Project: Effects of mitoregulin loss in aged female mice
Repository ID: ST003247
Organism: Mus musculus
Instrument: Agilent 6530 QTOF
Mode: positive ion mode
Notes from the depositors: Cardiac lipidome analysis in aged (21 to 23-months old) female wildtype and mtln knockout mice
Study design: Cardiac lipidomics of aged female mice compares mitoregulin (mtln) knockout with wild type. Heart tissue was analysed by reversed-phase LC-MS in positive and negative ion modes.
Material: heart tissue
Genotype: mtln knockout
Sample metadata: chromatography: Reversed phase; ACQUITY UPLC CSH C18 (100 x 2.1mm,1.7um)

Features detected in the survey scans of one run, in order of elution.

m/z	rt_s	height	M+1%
696.532	248	2.2e3	-
554.447	248	1.8e3	-
326.305	248	4.4e3	-
642.506	248	2.9e3	-
527.478	248	2.5e3	-
525.366	248	2.2e3	-
588.380	248	2.0e3	-
777.655	249	2.6e4	49
485.434	249	2.6e4	-
386.327	249	2.0e4	26
175.148	249	1.8e4	-
266.172	249	1.7e4	15
191.143	249	1.7e4	-
173.132	249	1.5e4	-
181.158	249	1.2e4	-
220.167	249	9.1e3	-
340.321	249	7.6e3	-
242.177	249	3.8e3	-
641.862	249	3.5e3	-
107.085	249	3.4e3	-
149.131	249	3.0e3	-
776.653	249	2.8e3	-
135.117	249	2.5e3	-
652.500	249	2.1e3	-
628.475	249	1.8e3	-
114.091	249	1.8e3	-
209.158	250	2.6e4	-
193.158	250	2.4e4	-
362.303	250	1.5e4	-
222.181	250	1.2e4	15
163.148	250	1.0e4	12
234.203	250	5.7e3	-
584.451	250	5.5e3	39
109.101	250	5.4e3	-
417.368	250	4.6e3	-
210.173	250	4.6e3	-
192.147	250	4.2e3	-
444.378	250	3.7e3	-
214.180	250	3.7e3	-
295.174	250	3.2e3	-
598.483	250	2.6e3	41
113.107	250	2.5e3	-
147.116	250	2.5e3	-
642.865	250	2.3e3	-
1466.889	250	2.3e3	94
170.152	250	2.2e3	-
121.101	250	2.2e3	-
233.198	250	1.8e3	-
733.952	251	2.4e4	89
399.311	251	2.1e4	-
489.637	251	1.1e4	76
377.263	251	6.6e3	-
500.430	251	3.7e3	48
719.631	251	3.6e3	-
350.306	251	3.1e3	-
806.608	251	3.1e3	49
269.175	251	2.6e3	-
157.049	251	2.4e3	-
237.151	251	2.0e3	-
421.195	251	1.3e4	29
626.456	251	4.1e3	32
635.424	251	2.0e3	-
608.473	251	1.7e3	-
620.408	252	1.7e3	-
630.069	253	4.4e3	126
510.434	253	3.0e3	-
944.598	253	2.6e3	108
556.420	253	2.0e3	-
682.769	253	1.7e3	-
531.274	253	1.4e4	35
328.320	253	1.1e4	24
618.385	253	4.0e3	45
938.579	253	2.2e3	62
378.270	253	1.9e3	-
334.310	254	1.3e4	26
632.388	254	2.9e3	-
466.413	254	2.7e3	35
384.777	254	2.4e3	-
798.582	254	2.4e3	52
695.556	254	2.2e3	-
565.364	254	2.0e3	-
410.398	255	1.7e4	28
434.278	255	2.0e3	-
646.670	255	1.9e3	-
456.404	256	5.8e3	31
640.407	256	4.7e3	80
552.402	256	3.9e3	36
331.160	256	2.9e3	-
681.767	256	1.8e3	108
399.310	256	2.4e4	-
486.421	256	6.7e3	-
400.320	256	6.6e3	-
416.337	256	4.7e3	-
225.208	256	3.2e3	-
384.773	256	2.5e3	-
422.378	256	2.0e3	-
626.394	256	1.6e3	-
437.267	257	4.9e3	-
850.543	257	4.9e3	88
261.131	257	3.5e3	-
444.371	257	1.6e3	-
646.423	258	2.7e3	49
567.365	258	2.6e3	90
743.448	258	2.0e3	93
480.810	258	1.8e3	-
389.261	258	6.0e3	28
303.128	258	3.4e3	-
482.424	258	2.4e3	-
317.144	259	5.6e3	-
435.309	259	4.2e3	-
454.424	259	3.6e3	-
682.415	259	3.3e3	-
239.222	259	2.3e3	-
429.243	259	2.1e3	-
682.106	259	2.0e3	61
187.060	259	1.6e3	-
455.335	260	1.1e4	-
421.195	261	6.2e3	38
261.133	261	3.7e3	-
414.273	261	3.5e3	-
586.357	262	1.1e4	47
322.310	262	7.4e3	29
569.331	262	4.5e3	30
575.374	262	2.0e3	-
642.423	262	1.8e3	-
656.434	263	1.4e4	46
284.294	263	1.1e4	23
502.317	263	1.1e4	-
595.504	263	8.2e3	44
635.493	263	7.0e3	42
670.449	263	6.6e3	50
450.377	263	2.8e3	-
382.367	263	2.8e3	-
517.337	263	2.7e3	-
404.347	263	2.1e3	-
488.304	263	2.0e3	51
457.288	263	1.1e4	32
558.407	263	1.1e4	40
544.391	263	1.0e4	32
474.313	263	5.0e3	-
516.333	263	4.4e3	-
464.377	263	2.6e3	-
301.207	263	2.4e3	-
377.275	263	1.9e3	-
504.342	263	1.7e3	-
140.068	264	1.1e4	-
524.373	264	4.4e3	56
854.553	264	3.6e3	63
400.334	264	3.3e3	-
261.140	264	3.2e3	-
426.358	264	3.1e3	32
274.274	264	2.9e3	-
453.167	264	2.6e3	-
1008.146	264	2.6e3	109
603.882	264	2.5e3	-
880.562	264	2.5e3	-
266.172	264	2.1e3	-
790.559	264	1.9e3	-
870.551	264	1.7e3	61
437.194	265	1.3e4	26
288.290	265	9.9e3	21
422.326	265	5.5e3	-
540.367	265	3.9e3	-
466.459	265	3.5e3	-
172.883	265	3.5e3	-
604.132	265	3.3e3	47
604.388	265	3.1e3	-
356.349	265	3.0e3	-
804.840	265	3.0e3	159
496.342	265	2.9e3	-
398.361	265	2.8e3	-
613.387	265	2.5e3	70
424.338	265	2.2e3	-
861.554	265	2.1e3	-
838.557	266	4.4e3	50
809.541	266	3.0e3	63
242.211	266	2.8e3	-
459.402	266	2.1e3	-
447.309	266	2.1e3	-
127.148	266	1.8e3	-
342.334	266	1.7e3	-
348.268	266	1.7e3	-
111.117	267	2.0e4	11
125.133	267	1.8e4	9
641.596	267	1.6e4	44
139.148	267	1.5e4	11
167.180	267	1.4e4	15
181.195	267	1.3e4	18
153.164	267	1.3e4	13
666.640	267	1.3e4	50
195.211	267	1.3e4	16
316.320	267	1.3e4	23
625.623	267	9.6e3	41
209.227	267	7.9e3	20
223.242	267	4.1e3	-
183.211	267	4.1e3	-
113.130	267	4.0e3	-
688.624	267	3.2e3	42
444.438	267	2.8e3	-
426.373	267	2.6e3	-
402.392	267	2.6e3	30
197.226	267	2.2e3	-
672.646	267	1.8e3	-
155.179	267	1.8e3	-
363.344	268	9.1e3	29
355.321	268	6.9e3	-
295.300	268	5.0e3	-
327.337	268	3.3e3	-
456.438	268	3.2e3	-
394.366	268	2.5e3	41
442.422	268	2.4e3	-
416.351	268	2.3e3	-
665.326	268	2.2e3	-
169.194	268	1.8e3	-
511.360	268	1.7e3	-
372.335	268	2.3e3	-
348.325	269	2.7e3	-
804.471	270	8.9e3	-
806.471	270	6.4e3	46
805.486	270	5.1e3	-
402.740	270	4.7e3	-
635.493	270	4.5e3	-
403.739	270	3.0e3	-
403.248	270	1.8e3	-
628.195	270	4.5e3	61
783.954	270	1.8e3	85
690.600	271	3.4e3	-
480.388	271	3.2e3	-
458.404	272	4.2e3	-
283.176	272	4.2e3	-
882.576	272	2.8e3	57
526.371	272	2.7e3	-
524.378	272	2.3e3	-
489.314	272	2.1e3	-
449.290	272	1.9e3	-
359.315	273	2.3e4	24
376.341	273	1.7e4	26
747.590	273	2.4e3	52
397.278	273	2.2e3	-
723.634	273	1.9e3	-
846.562	273	1.8e3	46
579.503	273	1.6e3	-
254.211	273	7.9e3	-
365.324	273	5.3e3	31
341.306	273	3.5e3	-
742.631	273	3.3e3	-
452.313	273	3.0e3	37
272.221	273	2.9e3	-
450.430	273	2.9e3	-
255.231	273	2.3e3	-
426.358	273	2.2e3	-
682.425	273	2.1e3	-
795.505	273	1.7e3	77
501.462	274	1.2e4	32
515.477	274	6.1e3	36
344.228	274	3.5e3	-
113.023	274	2.8e3	-
278.210	274	1.9e3	-
538.426	274	1.8e3	-
724.460	274	1.8e3	101
355.284	275	2.6e4	24
243.160	275	4.7e3	-
442.388	275	4.6e3	34
131.033	275	3.9e3	-
456.400	275	2.0e3	-
564.419	275	1.9e3	-
358.310	275	8.7e3	-
584.030	275	8.4e3	105
377.267	275	8.3e3	28
875.540	275	8.1e3	104
645.628	275	4.1e3	-
100.112	275	2.6e3	-
646.646	275	2.5e3	-
438.524	275	2.0e3	-
353.350	275	1.8e3	-
671.644	276	1.4e4	52
319.298	276	2.9e3	-
342.332	276	2.5e3	-
400.341	276	2.0e3	-
635.480	276	2.0e3	-
408.379	277	3.5e3	-
261.136	277	2.9e3	-
430.366	277	2.1e3	-
767.613	278	3.7e3	59
556.456	278	2.4e3	-
384.316	278	2.4e3	-
525.900	278	2.1e3	-
403.277	278	1.9e3	-
384.784	278	1.8e3	-
256.176	279	3.4e3	17
721.358	281	1.1e4	48
772.464	281	9.4e3	57
744.432	281	4.7e3	63
798.483	281	4.0e3	63
565.303	281	3.8e3	41
245.176	282	4.0e3	-
444.404	282	3.9e3	33
395.257	282	3.7e3	-
133.050	282	2.5e3	-
115.040	282	2.3e3	-
737.333	282	2.0e3	72
735.570	282	1.7e3	-
436.340	283	2.6e4	27
256.227	283	2.3e4	15
501.462	283	1.5e4	37
272.222	283	9.6e3	15
254.212	283	7.5e3	27
452.314	283	4.5e3	34
361.268	283	3.6e3	-
769.562	283	3.0e3	48
249.207	283	1.9e3	-
664.508	283	1.7e3	-
515.481	283	9.8e3	35
429.242	283	5.5e3	40
149.023	283	5.3e3	-
826.609	283	4.2e3	-
261.137	283	3.9e3	-
278.209	283	3.7e3	-
113.131	283	3.4e3	-
803.533	283	3.3e3	-
459.414	283	3.2e3	36
466.462	283	2.9e3	40
526.379	283	2.7e3	-
478.389	284	2.0e4	34
492.405	284	1.2e4	37
756.505	284	4.0e3	52
279.160	284	2.7e3	-
293.321	285	1.8e3	-
514.483	285	1.4e4	-
338.341	285	6.5e3	23
312.326	285	1.8e3	-
340.286	286	8.8e3	47
679.562	286	6.2e3	38
384.775	286	2.0e3	-
555.510	286	1.8e3	46
371.317	287	2.3e4	-
393.300	287	1.7e4	26
458.420	287	5.6e3	-
434.320	287	5.4e3	59
388.342	287	3.7e3	-
472.438	287	3.5e3	-
408.382	287	3.0e3	-
430.369	287	2.4e3	-
409.286	287	1.8e3	-
698.341	288	1.1e4	41
768.421	288	4.8e3	44
867.625	288	3.8e3	54
703.296	288	2.6e3	37
783.444	288	2.1e3	-
449.321	288	1.9e3	-
693.531	288	1.8e3	46
324.327	288	8.5e3	23
217.104	289	4.6e3	-
665.546	289	2.0e3	55
354.337	290	4.2e3	-
303.129	290	4.0e3	-
368.425	290	3.4e3	30
227.205	290	1.8e3	-
187.060	290	1.7e3	-
593.404	290	6.3e3	36
588.448	291	5.8e3	37
331.160	291	3.5e3	19
405.296	292	3.6e3	-
570.446	292	2.5e3	48
728.496	292	2.3e3	74
767.615	293	8.2e3	51
384.313	293	6.4e3	-
384.808	293	3.5e3	-
363.301	293	6.5e3	22
427.283	294	1.9e3	-
826.582	295	1.2e4	60
840.596	295	5.3e3	62
684.468	295	3.5e3	52
761.462	295	2.9e3	-
795.572	295	2.4e3	56
812.564	295	2.1e3	43
621.311	295	1.2e4	38
659.267	295	6.6e3	39
640.352	295	4.1e3	-
666.367	295	3.6e3	45
694.401	295	3.2e3	45
736.449	295	2.7e3	42
720.422	295	2.2e3	-
356.351	295	2.1e3	-
725.456	296	2.5e3	25
788.546	296	2.3e3	-
444.381	296	2.0e3	37
422.399	297	2.9e3	32
555.361	297	1.7e3	53
225.209	297	3.4e3	-
239.222	297	2.8e3	22
225.132	297	2.1e3	-
173.078	297	1.7e3	-
317.145	298	6.2e3	16
544.330	298	4.5e3	59
560.424	298	3.8e3	47
545.329	298	3.6e3	63
574.437	298	3.6e3	-
628.480	298	3.3e3	39
823.564	298	3.1e3	-
